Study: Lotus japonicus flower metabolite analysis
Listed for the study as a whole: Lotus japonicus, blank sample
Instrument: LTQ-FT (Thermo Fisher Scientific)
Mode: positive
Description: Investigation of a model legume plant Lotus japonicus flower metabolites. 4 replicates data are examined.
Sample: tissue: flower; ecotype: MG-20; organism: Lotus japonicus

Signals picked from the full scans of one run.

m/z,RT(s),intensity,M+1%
224.189,402,2.5e4,-
801.311,402,2.1e4,-
915.371,402,1.8e4,38
504.194,407,7.6e4,22
707.225,407,2.3e4,20
610.221,412,3.8e4,-
204.085,414,2.7e4,-
266.233,414,4.0e4,-
522.204,415,1.9e4,-
294.264,416,5.3e4,-
263.017,423,1.8e4,-
242.087,424,2.7e4,-
249.037,424,1.1e5,-
608.205,426,2.3e4,20
272.134,427,3.2e4,-
228.108,428,4.7e4,-
233.062,429,4.1e4,-
330.140,437,5.1e4,-
212.113,438,4.9e4,-
217.118,438,4.3e4,-
607.210,438,2.0e4,-
242.124,438,1.9e4,-
328.125,439,6.8e4,-
664.119,439,7.1e4,23
624.237,439,5.4e4,-
270.119,439,3.8e4,-
622.221,439,2.5e4,-
244.093,439,1.9e4,-
255.098,440,3.0e4,-
340.124,440,1.4e5,12
300.129,440,2.1e4,-
662.216,441,3.3e4,-
210.059,452,1.9e4,-
243.048,462,2.1e4,-
210.060,464,2.0e4,-
202.127,491,2.4e4,-
201.123,495,1.9e4,-
201.123,503,2.5e4,-
201.123,507,2.2e4,-
308.085,527,9.8e4,-
